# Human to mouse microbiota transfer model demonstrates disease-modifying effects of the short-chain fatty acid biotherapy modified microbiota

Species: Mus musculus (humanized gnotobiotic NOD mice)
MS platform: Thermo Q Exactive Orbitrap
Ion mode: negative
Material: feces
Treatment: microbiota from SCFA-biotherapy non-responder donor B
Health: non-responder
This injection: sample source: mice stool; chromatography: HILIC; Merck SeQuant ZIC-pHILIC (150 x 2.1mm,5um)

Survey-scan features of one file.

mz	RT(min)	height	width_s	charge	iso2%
247.1627	4.54	9.3e5	6	-	-
911.5000	4.56	1.7e6	11	-	-
583.2835	4.56	1.4e6	7	-	-
254.1121	4.56	1.3e6	17	-	-
316.1659	4.56	1.0e6	8	-	-
263.1410	4.57	2.4e6	14	-	-
487.3054	4.57	2.3e6	33	-	-
490.3615	4.59	2.0e6	13	-	-
261.1277	4.59	1.9e6	14	-	-
311.1614	4.59	1.6e6	11	-	-
374.1718	4.59	1.5e6	26	-	-
445.1991	4.59	1.4e6	27	-	-
375.2728	4.59	1.4e6	10	-	-
359.2807	4.59	1.1e6	6	-	-
203.1287	4.60	1.7e6	11	-	-
364.1883	4.60	1.3e6	9	-	-
297.1702	4.60	9.6e5	11	-	-
182.0457	4.62	2.6e6	7	-	-
512.2688	4.62	2.4e6	18	-	-
324.6338	4.62	2.0e6	12	-	-
340.1871	4.62	1.8e6	24	-	-
294.6495	4.62	1.4e6	5	-	-
333.1471	4.62	1.3e6	9	-	-
303.0898	4.62	1.2e6	5	-	-
229.1450	4.62	1.1e6	13	-	-
269.1758	4.62	9.7e5	6	-	-
333.2062	4.62	9.4e5	8	-	-
456.2601	4.63	1.9e6	17	-	-
447.3107	4.63	1.7e6	14	-	-
255.1601	4.63	1.2e6	12	-	-
271.1662	4.63	9.4e5	10	-	-
115.0762	4.65	2.2e6	7	-	-
309.1458	4.65	2.0e6	11	-	-
329.1034	4.65	1.6e6	17	-	-
315.6288	4.65	1.0e6	5	-	-
279.1829	4.66	2.0e6	7	-	-
425.2904	4.66	2.0e6	15	-	-
618.3243	4.66	1.8e6	9	-	-
289.1121	4.66	1.8e6	12	-	-
415.1864	4.66	1.6e6	12	-	-
225.1606	4.66	1.4e6	15	-	-
385.2223	4.68	2.5e6	9	-	-
425.2185	4.68	2.4e6	6	-	-
256.0647	4.68	2.0e6	8	-	-
327.1810	4.68	1.9e6	11	-	-
422.2634	4.68	1.9e6	6	-	-
601.2859	4.68	1.8e6	24	-	-
450.2968	4.68	1.7e6	5	-	-
302.1458	4.68	1.6e6	5	-	-
286.1777	4.68	1.5e6	9	-	-
326.1723	4.68	1.3e6	19	-	-
365.1961	4.68	1.3e6	9	-	-
654.3000	4.68	1.3e6	11	-	-
365.2328	4.68	1.2e6	18	-	-
242.1757	4.68	1.1e6	15	-	-
183.1025	4.69	2.5e6	7	-	-
400.1797	4.69	2.4e6	5	-	-
430.2257	4.69	2.4e6	6	-	-
215.6174	4.69	2.4e6	5	-	-
223.6149	4.69	2.2e6	5	-	-
353.1970	4.69	2.1e6	8	-	-
271.1555	4.69	2.1e6	5	-	-
471.2413	4.69	2.0e6	5	-	-
228.6342	4.69	1.9e6	5	-	-
227.1546	4.69	1.9e6	9	-	-
233.1015	4.69	1.9e6	25	-	-
387.2377	4.69	1.8e6	13	-	-
431.2516	4.69	1.7e6	8	-	-
220.0937	4.69	1.7e6	7	-	-
348.1562	4.69	1.6e6	5	-	-
222.1185	4.69	1.6e6	8	-	-
299.1862	4.69	1.6e6	7	-	-
565.3232	4.69	1.6e6	7	-	-
355.2124	4.69	1.5e6	4	-	-
154.0622	4.69	1.5e6	7	-	-
201.1131	4.69	1.5e6	6	-	-
185.1183	4.69	1.4e6	5	-	-
263.6323	4.69	1.4e6	17	-	-
329.1975	4.69	1.3e6	6	-	-
592.3231	4.69	1.3e6	4	-	-
241.1457	4.69	1.1e6	10	-	-
214.1086	4.69	1.0e6	11	-	-
636.5270	4.69	1.0e6	6	-	-
287.1857	4.69	9.5e5	6	-	-
120.0123	4.69	9.5e5	9	-	-
275.1144	4.69	9.4e5	8	-	-
245.1390	4.69	9.0e5	5	-	-
203.1000	4.69	8.9e5	5	-	-
200.5941	4.71	2.6e6	5	-	-
203.0836	4.71	2.5e6	10	-	-
237.1132	4.71	2.2e6	6	-	-
347.2433	4.71	2.2e6	5	-	-
389.1641	4.71	2.2e6	9	-	-
315.1444	4.71	2.1e6	7	-	-
432.2430	4.71	2.1e6	7	-	-
317.1969	4.71	2.1e6	5	-	-
403.2037	4.71	2.1e6	5	-	-
293.1330	4.71	2.0e6	6	-	-
245.6448	4.71	2.0e6	6	-	-
323.6590	4.71	2.0e6	6	-	-
